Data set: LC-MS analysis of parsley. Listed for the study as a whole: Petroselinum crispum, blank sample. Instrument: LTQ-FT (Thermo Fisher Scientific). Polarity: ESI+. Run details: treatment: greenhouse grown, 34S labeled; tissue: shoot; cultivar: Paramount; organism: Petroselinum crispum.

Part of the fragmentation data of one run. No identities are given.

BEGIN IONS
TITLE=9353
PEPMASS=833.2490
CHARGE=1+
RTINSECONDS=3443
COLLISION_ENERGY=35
271.072 62
313.218 1
433.045 8
475.208 3
501.181 1
519.116 100
585.252 5
815.021 2
END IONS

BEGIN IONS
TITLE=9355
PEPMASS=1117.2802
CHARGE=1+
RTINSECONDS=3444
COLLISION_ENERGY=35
399.207 27
473.299 16
556.103 26
560.101 35
617.490 26
618.297 100
778.162 34
780.411 47
791.654 12
793.373 23
858.439 22
910.446 31
936.345 34
956.148 11
989.271 22
1032.306 27
1100.789 24
END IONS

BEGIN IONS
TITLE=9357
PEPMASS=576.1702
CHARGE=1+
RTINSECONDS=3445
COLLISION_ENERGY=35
214.807 8
225.108 7
255.062 21
267.240 5
275.257 6
360.075 4
369.309 10
388.164 5
394.954 59
395.685 14
396.292 100
403.289 5
407.128 9
422.769 5
430.857 13
439.326 13
474.285 6
493.852 4
495.994 26
523.179 6
529.198 5
533.478 20
540.943 12
541.543 6
542.244 5
555.910 8
558.437 31
559.271 32
END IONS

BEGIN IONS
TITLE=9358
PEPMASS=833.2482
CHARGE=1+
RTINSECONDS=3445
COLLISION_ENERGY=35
271.071 63
313.097 1
433.167 8
475.149 2
501.207 1
519.116 100
561.056 1
567.228 1
585.235 5
815.182 2
END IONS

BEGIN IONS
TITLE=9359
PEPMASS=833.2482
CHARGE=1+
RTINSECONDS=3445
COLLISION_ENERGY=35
271.090 70
272.122 43
313.085 2
314.151 1
368.193 1
433.061 6
434.140 9
475.155 2
476.072 2
502.270 1
519.051 70
520.100 100
568.218 2
585.076 3
586.257 10
748.090 1
816.153 4
END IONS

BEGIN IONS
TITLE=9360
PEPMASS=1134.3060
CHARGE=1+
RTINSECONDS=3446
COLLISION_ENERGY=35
723.548 64
757.432 100
833.357 31
854.079 59
973.570 29
1041.309 48
1115.699 45
END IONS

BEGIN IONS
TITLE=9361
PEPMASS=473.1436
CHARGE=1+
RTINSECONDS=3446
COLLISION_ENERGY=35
147.112 23
173.137 26
190.948 14
279.157 24
311.132 21
341.326 15
347.283 21
351.207 11
357.064 36
400.335 23
415.301 27
430.412 45
437.111 48
450.246 55
454.761 100
455.453 49
END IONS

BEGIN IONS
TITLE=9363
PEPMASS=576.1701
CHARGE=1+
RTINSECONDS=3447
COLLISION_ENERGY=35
196.790 9
267.106 5
268.194 11
285.325 5
287.278 7
299.211 4
300.954 35
359.046 13
360.269 7
378.143 5
395.226 73
396.064 100
400.415 8
401.102 4
407.238 5
412.027 12
425.764 5
439.497 6
472.364 5
487.246 11
496.155 19
502.588 10
503.552 5
530.867 9
557.815 5
558.551 26
559.403 35
561.413 6
END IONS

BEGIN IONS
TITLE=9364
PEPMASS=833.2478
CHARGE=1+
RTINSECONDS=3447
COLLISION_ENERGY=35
271.073 60
272.062 35
313.167 2
350.152 1
433.060 6
434.167 8
475.040 2
476.050 2
501.286 1
502.096 2
519.048 63
520.074 100
568.283 1
585.194 3
586.273 7
747.540 1
748.327 1
816.324 3
END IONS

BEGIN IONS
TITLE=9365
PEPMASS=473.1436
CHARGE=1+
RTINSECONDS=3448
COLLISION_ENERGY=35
218.064 38
283.320 28
312.227 20
334.268 21
384.924 37
428.010 21
429.193 15
437.013 24
441.165 19
450.078 33
454.306 31
455.310 100
457.318 14
459.311 25
463.674 27
END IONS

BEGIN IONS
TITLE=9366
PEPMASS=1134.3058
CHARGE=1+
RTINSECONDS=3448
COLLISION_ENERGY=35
515.587 45
571.643 25
616.507 27
831.589 47
886.769 62
936.171 49
949.772 27
994.552 59
1063.604 100
1080.398 100
1116.422 67
1117.257 23
END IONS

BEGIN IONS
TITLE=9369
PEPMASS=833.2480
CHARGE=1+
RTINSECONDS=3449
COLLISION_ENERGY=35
271.056 68
272.090 48
273.165 25
313.001 2
314.256 1
349.175 2
367.271 1
368.175 2
433.058 5
434.060 7
435.057 6
475.043 2
477.261 1
503.223 4
519.101 48
520.112 68
521.069 100
551.453 1
585.094 2
586.089 2
587.275 11
659.391 2
749.105 4
803.548 1
817.207 5
END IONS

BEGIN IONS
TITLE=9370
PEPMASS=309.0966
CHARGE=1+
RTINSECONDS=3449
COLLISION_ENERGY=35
126.996 4
137.136 1
146.951 100
165.020 15
167.059 1
178.933 1
183.146 1
193.179 2
196.056 1
197.091 1
199.102 1
203.220 5
212.986 16
216.768 1
243.198 1
247.179 2
251.027 1
259.994 1
263.049 3
266.118 2
267.096 1
273.038 2
281.215 4
284.056 1
289.043 1
291.177 39
295.336 2
END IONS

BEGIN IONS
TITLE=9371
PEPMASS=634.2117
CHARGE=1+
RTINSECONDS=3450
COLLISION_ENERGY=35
234.055 4
272.336 6
291.021 6
301.244 2
308.842 4
395.992 3
409.815 3
419.141 4
435.025 3
439.141 4
452.371 18
453.123 19
466.163 2
503.981 2
556.309 5
561.376 7
564.400 7
571.906 5
580.079 2
587.252 2
590.190 11
596.745 3
598.385 6
599.576 5
601.465 7
603.301 7
616.138 100
616.975 9
END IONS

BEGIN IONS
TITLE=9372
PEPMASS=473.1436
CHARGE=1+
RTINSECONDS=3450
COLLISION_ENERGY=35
147.177 16
200.965 16
232.257 18
234.813 15
283.737 48
292.800 33
303.148 25
309.043 32
316.122 25
326.314 14
338.740 15
345.314 23
358.079 25
398.358 16
404.128 33
415.077 19
426.314 20
427.304 36
429.051 29
431.312 15
433.294 16
437.665 27
439.323 14
454.304 16
455.472 31
456.319 100
457.503 17
464.860 49
END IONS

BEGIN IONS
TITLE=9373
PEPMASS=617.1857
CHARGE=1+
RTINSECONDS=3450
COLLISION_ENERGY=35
273.156 4
315.113 5
334.260 10
386.475 4
389.993 4
398.246 4
404.196 5
405.236 16
444.522 3
451.416 4
452.919 4
454.925 15
464.398 6
466.005 5
510.913 3
527.188 3
528.407 3
529.397 8
535.583 10
550.009 4
555.281 16
573.352 70
580.452 4
581.137 9
585.390 7
589.426 5
599.056 100
600.365 4
END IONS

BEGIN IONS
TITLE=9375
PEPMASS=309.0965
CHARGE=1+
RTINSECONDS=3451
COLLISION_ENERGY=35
127.011 3
136.993 3
147.031 100
164.985 9
203.025 6
211.138 2
213.181 9
227.085 1
231.131 1
245.086 1
251.282 3
263.241 2
267.262 1
273.197 3
281.164 1
291.203 32
END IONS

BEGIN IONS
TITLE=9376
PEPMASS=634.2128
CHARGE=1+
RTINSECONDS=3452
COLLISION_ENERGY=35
256.248 5
270.980 11
272.211 4
290.921 13
308.012 7
327.139 5
328.008 4
451.162 6
452.987 69
496.172 7
532.999 7
534.181 4
553.383 8
568.189 6
572.039 6
585.956 4
590.433 8
597.666 6
598.328 8
599.153 9
601.351 4
603.332 10
609.212 7
612.945 8
615.662 46
616.371 100
617.136 4
624.491 4
END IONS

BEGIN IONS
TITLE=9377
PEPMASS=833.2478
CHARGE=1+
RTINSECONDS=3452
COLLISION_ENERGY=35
271.068 62
272.073 42
273.084 20
315.086 1
367.116 2
433.111 4
434.087 6
434.973 6
475.237 1
476.308 3
477.235 2
519.116 39
520.114 65
521.116 100
529.077 1
550.392 1
569.313 1
585.227 1
586.283 5
587.233 5
749.099 1
803.492 1
817.070 6
END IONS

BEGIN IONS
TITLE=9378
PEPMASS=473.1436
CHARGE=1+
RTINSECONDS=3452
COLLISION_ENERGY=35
238.040 6
248.725 18
271.226 13
292.833 46
307.211 14
310.921 7
334.798 32
357.164 8
359.351 16
367.442 31
376.906 16
381.340 15
382.156 10
386.343 14
407.276 18
413.450 31
415.350 36
416.169 9
429.125 10
432.434 8
438.871 42
441.995 18
445.155 21
446.378 61
455.499 100
456.264 89
464.874 15
END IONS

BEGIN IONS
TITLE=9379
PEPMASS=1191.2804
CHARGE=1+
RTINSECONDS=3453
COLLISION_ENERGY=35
349.149 6
402.886 3
488.972 3
519.095 100
535.405 3
561.037 9
567.346 3
579.194 12
597.153 11
615.105 7
701.204 3
725.068 6
743.595 3
778.972 18
801.337 7
844.732 17
855.512 3
881.327 7
886.521 6
943.204 4
991.250 6
1009.150 14
1027.023 67
1056.519 3
1110.095 9
1146.572 2
1154.623 3
1173.100 3
END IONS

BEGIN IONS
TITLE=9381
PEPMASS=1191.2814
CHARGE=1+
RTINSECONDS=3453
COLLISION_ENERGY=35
361.166 2
375.089 2
473.058 4
519.132 100
560.777 3
578.922 12
597.184 12
615.404 2
743.486 13
761.161 3
778.994 20
802.346 2
826.942 6
845.148 6
863.171 2
875.579 2
925.433 4
943.061 22
969.261 2
973.544 4
983.345 2
990.528 4
991.545 3
1009.087 29
1027.121 91
1104.875 5
1172.168 6
1173.015 14
END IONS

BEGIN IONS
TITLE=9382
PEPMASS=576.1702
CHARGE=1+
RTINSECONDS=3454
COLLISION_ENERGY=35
255.064 9
322.666 8
335.029 5
377.260 6
395.122 49
397.229 40
405.129 17
414.133 23
420.414 9
430.106 9
431.398 6
437.273 7
455.202 7
467.547 6
474.219 14
481.425 6
485.586 7
487.252 18
496.114 100
496.990 25
501.978 7
519.163 15
534.207 14
542.151 15
549.369 7
559.383 25
560.222 30
561.202 19
END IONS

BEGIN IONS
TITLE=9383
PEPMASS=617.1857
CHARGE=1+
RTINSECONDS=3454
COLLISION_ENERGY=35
287.194 3
339.995 5
438.427 3
452.451 4
453.306 3
455.124 5
456.348 5
458.222 2
483.469 3
511.164 3
535.905 4
536.744 4
545.121 5
555.394 6
556.193 4
557.137 6
569.541 3
571.537 5
573.216 67
573.954 3
581.403 16
583.452 3
585.390 4
589.118 5
598.732 13
599.404 100
600.265 4
601.624 3
END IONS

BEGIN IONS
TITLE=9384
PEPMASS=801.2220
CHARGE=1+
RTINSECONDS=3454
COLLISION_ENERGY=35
258.035 2
286.146 11
301.098 100
621.127 1
639.322 3
783.364 1
END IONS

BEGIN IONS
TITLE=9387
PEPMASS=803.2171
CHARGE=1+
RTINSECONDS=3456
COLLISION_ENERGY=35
258.016 5
271.099 3
286.009 3
287.126 25
301.061 76
302.159 75
303.194 24
305.268 3
319.203 2
325.061 10
337.113 27
342.992 3
355.161 41
375.216 3
423.219 3
451.205 3
469.205 4
487.135 15
499.163 4
517.187 100
519.071 9
636.924 3
641.399 3
651.005 2
671.087 4
773.146 11
784.405 6
785.287 8
END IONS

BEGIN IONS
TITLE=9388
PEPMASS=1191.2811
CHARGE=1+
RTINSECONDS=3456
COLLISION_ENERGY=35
367.192 6
457.943 4
476.007 11
505.860 6
519.112 44
520.316 20
562.049 14
598.219 5
632.677 12
633.777 10
762.059 8
780.190 71
810.130 8
821.999 16
844.997 7
942.664 14
944.014 25
974.378 15
994.126 4
1009.814 10
1027.560 100
1028.464 25
1104.362 8
1159.233 7
1173.166 7
1174.617 30
END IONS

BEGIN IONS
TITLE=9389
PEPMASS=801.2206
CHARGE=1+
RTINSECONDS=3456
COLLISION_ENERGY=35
258.130 2
286.032 9
301.088 100
621.327 2
639.312 2
782.966 2
END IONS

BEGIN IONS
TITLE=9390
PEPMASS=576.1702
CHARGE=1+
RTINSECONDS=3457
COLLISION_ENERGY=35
257.207 14
273.219 8
278.988 8
310.199 16
341.235 8
394.041 10
395.101 78
396.227 67
397.194 100
398.320 8
414.228 47
435.212 9
440.715 9
455.390 18
473.440 22
475.022 10
487.309 13
496.176 98
497.076 43
510.928 11
520.313 8
530.377 10
533.416 9
540.902 10
550.883 11
552.996 8
560.565 39
570.876 20
END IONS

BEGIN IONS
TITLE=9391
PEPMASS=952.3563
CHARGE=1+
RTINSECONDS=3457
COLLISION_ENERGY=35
269.275 5
301.160 2
338.420 3
339.273 3
416.336 9
519.366 3
572.257 6
608.663 11
754.555 2
772.985 2
801.186 100
805.992 2
820.105 1
933.865 4
934.825 6
END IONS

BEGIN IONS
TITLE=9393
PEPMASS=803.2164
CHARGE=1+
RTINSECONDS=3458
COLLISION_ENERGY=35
243.015 2
268.110 3
271.028 3
285.279 2
286.079 5
287.173 43
301.150 100
302.102 68
303.138 17
305.275 11
325.262 13
337.053 34
339.131 3
355.112 30
423.266 6
469.043 6
487.042 9
498.886 3
516.547 9
517.215 88
519.154 4
626.399 2
640.491 4
641.189 4
670.988 2
772.894 17
784.410 6
785.343 3
END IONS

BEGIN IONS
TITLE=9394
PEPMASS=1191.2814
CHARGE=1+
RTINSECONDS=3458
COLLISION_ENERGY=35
349.133 11
367.090 7
519.076 100
520.079 39
543.504 7
549.070 11
579.487 6
598.095 22
634.441 6
743.139 5
743.868 5
757.123 6
760.846 5
762.364 5
779.087 13
780.241 30
790.733 5
868.598 24
937.231 8
942.753 5
1009.018 7
1010.042 11
1021.305 13
1027.638 85
1028.313 89
1120.153 9
1147.547 5
1174.341 15
END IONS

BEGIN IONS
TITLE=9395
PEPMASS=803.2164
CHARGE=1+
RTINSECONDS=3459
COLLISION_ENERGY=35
270.848 6
287.033 44
288.127 18
301.147 30
302.152 36
303.218 20
307.732 8
325.302 15
326.143 8
337.106 22
338.166 43
355.101 18
356.141 37
421.223 5
433.266 9
469.104 6
482.380 5
487.319 10
488.125 26
517.140 74
518.241 100
528.259 8
642.276 17
655.523 9
670.715 10
723.555 5
774.204 28
786.155 21
END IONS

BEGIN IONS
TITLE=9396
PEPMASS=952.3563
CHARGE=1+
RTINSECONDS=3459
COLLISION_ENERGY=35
346.185 8
432.883 3
435.129 7
463.002 18
518.953 12
520.099 20
521.094 7
569.346 3
585.608 7
592.522 5
597.046 8
603.813 6
638.542 6
674.854 4
703.302 9
704.223 9
772.383 4
776.373 8
788.118 5
801.014 100
801.698 2
826.551 4
908.085 17
920.315 3
923.381 8
934.375 24
935.030 14
937.779 5
END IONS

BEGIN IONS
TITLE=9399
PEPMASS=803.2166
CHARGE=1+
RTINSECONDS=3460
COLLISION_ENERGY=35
243.147 4
258.188 6
287.117 28
288.196 19
291.191 5
301.078 22
302.235 14
303.080 11
304.220 4
307.909 5
325.169 10
326.041 6
337.092 33
338.078 27
355.066 34
356.075 25
404.263 5
452.044 5
469.162 11
470.137 4
481.907 7
487.531 11
488.290 13
517.097 59
518.185 100
767.683 4
774.045 18
786.250 11
END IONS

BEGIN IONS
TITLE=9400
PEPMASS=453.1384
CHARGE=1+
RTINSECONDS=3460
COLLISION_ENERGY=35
147.001 100
151.059 4
165.026 8
187.039 3
188.916 3
254.941 10
270.889 6
275.338 4
291.151 85
309.007 10
313.011 3
317.844 3
325.145 5
332.980 5
336.197 3
351.130 21
365.296 5
367.048 3
395.332 4
407.216 4
415.114 4
417.279 7
418.460 5
423.244 6
425.055 6
435.126 51
436.701 9
443.809 12
END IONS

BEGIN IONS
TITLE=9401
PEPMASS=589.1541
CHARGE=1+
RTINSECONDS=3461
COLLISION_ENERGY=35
271.041 12
281.171 4
286.343 4
287.024 11
309.869 4
311.005 3
341.755 4
346.303 4
392.452 7
397.375 3
406.222 4
423.440 9
424.466 7
426.150 4
431.780 3
436.352 8
460.109 5
507.565 6
508.379 8
513.339 4
528.384 6
529.335 4
544.269 14
545.401 9
553.056 14
561.218 6
570.464 24
571.181 100
END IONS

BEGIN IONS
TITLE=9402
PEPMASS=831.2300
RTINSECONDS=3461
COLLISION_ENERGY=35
271.057 83
301.103 8
313.169 5
349.191 3
379.251 2
385.181 1
425.156 1
433.015 9
475.121 4
519.122 100
561.123 3
565.248 2
583.273 5
699.160 3
745.082 4
787.305 2
813.325 5
END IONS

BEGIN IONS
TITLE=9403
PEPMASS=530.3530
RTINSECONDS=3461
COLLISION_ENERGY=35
163.967 8
172.938 38
175.163 12
219.061 14
220.995 13
234.740 23
252.993 10
278.995 12
297.348 8
304.908 16
309.163 17
311.235 7
323.115 10
324.834 10
348.911 8
367.256 15
372.053 16
393.150 33
430.083 7
434.996 6
444.171 12
445.734 7
448.850 35
468.412 12
492.730 8
512.193 36
512.982 100
520.870 29
END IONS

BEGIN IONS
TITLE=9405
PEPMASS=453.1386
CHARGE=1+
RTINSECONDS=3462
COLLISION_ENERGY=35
146.979 100
175.028 4
186.945 6
199.188 4
261.168 3
263.006 2
271.228 5
273.096 6
291.109 45
308.982 7
323.205 3
349.079 7
351.244 17
355.739 3
365.035 7
387.243 3
391.167 6
393.265 5
394.354 5
395.115 11
409.179 5
417.301 6
423.261 5
424.426 3
434.235 8
435.408 24
436.033 6
437.854 6
END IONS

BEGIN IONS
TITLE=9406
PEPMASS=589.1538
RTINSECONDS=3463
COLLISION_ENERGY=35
197.206 5
237.203 4
271.225 8
299.133 5
301.156 8
365.004 3
374.217 4
375.436 7
424.195 5
425.472 5
435.661 5
436.314 6
443.196 5
465.529 9
473.469 4
477.137 5
497.495 6
503.348 6
508.228 5
518.391 6
522.507 7
524.237 5
529.161 4
545.348 14
553.089 14
570.271 21
571.342 100
573.095 5
END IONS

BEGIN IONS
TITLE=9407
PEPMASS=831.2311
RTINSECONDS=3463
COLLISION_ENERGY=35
271.033 69
301.010 5
313.304 4
349.225 1
367.204 1
385.232 1
433.040 5
501.195 2
519.101 100
525.157 1
547.250 2
565.183 2
583.198 11
615.000 1
699.284 2
744.987 2
795.093 2
798.922 1
813.072 7
END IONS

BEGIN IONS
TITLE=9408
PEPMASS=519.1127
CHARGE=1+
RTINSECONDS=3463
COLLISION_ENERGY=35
271.032 100
433.104 19
475.168 4
501.158 3
END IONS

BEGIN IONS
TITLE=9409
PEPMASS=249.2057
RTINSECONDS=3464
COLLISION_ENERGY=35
100.919 7
114.955 30
116.955 15
123.153 2
137.025 1
138.921 1
142.933 2
150.029 1
150.969 1
161.200 1
172.956 100
174.997 7
187.127 2
189.183 4
190.231 1
191.013 2
193.220 4
203.143 4
205.151 1
207.046 2
213.238 1
219.055 1
221.163 2
231.102 29
END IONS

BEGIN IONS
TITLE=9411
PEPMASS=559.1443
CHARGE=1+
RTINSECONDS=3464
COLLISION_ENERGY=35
287.166 23
342.408 14
352.993 27
361.215 19
377.120 14
381.333 15
386.279 15
391.339 15
392.216 25
393.463 19
394.795 99
415.087 34
422.430 20
438.308 13
468.088 30
477.086 20
478.079 46
479.785 20
483.413 70
486.963 29
494.352 15
513.253 38
514.674 59
521.202 17
523.717 89
540.601 100
541.274 75
542.126 17
END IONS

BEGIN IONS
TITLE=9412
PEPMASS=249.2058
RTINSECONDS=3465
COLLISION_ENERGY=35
96.931 1
100.979 5
114.894 37
116.985 17
123.106 1
126.995 1
133.065 3
134.904 2
159.066 1
172.928 100
175.026 8
179.019 2
189.133 2
190.039 1
191.145 3
193.200 4
202.992 4
207.177 4
207.865 1
213.175 2
217.102 2
219.035 1
221.158 5
231.066 22
234.253 1
END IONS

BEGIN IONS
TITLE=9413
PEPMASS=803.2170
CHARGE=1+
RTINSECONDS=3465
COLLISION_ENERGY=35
271.095 24
287.240 42
288.219 11
289.104 10
325.263 5
337.197 22
338.204 17
339.254 25
341.210 5
356.096 18
357.147 11
382.755 7
453.169 10
470.314 4
486.985 4
488.087 5
501.496 5
517.261 12
518.401 22
519.281 100
539.327 4
556.674 7
574.917 7
673.027 8
768.841 8
773.560 6
774.836 7
787.034 13
END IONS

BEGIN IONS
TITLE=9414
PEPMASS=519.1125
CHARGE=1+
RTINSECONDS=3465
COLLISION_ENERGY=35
271.072 100
292.859 1
301.124 1
337.149 1
433.077 22
475.176 4
501.220 3
END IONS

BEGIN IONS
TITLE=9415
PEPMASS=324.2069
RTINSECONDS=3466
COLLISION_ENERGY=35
212.150 4
268.128 100
END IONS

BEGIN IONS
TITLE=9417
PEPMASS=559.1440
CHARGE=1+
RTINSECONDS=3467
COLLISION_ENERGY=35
238.894 10
240.133 8
241.185 8
272.966 11
311.107 9
316.267 10
318.298 10
395.198 35
407.188 11
414.657 10
419.108 10
419.773 12
426.326 10
429.485 13
435.093 16
439.172 14
459.536 11
461.402 9
477.020 12
480.453 10
484.352 9
497.749 10
528.092 13
529.183 10
539.562 11
540.566 100
541.301 69
541.988 11
END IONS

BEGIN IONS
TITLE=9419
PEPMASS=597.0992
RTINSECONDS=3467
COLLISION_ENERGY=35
176.992 5
178.057 4
220.748 8
221.986 7
223.167 4
266.854 10
284.201 5
285.319 6
310.352 5
371.080 5
389.042 19
415.154 5
433.119 100
435.384 6
444.111 4
462.310 4
470.928 4
511.380 11
525.219 4
529.334 5
531.073 8
542.701 8
553.185 94
560.641 5
561.365 4
569.373 7
578.558 4
579.231 34
END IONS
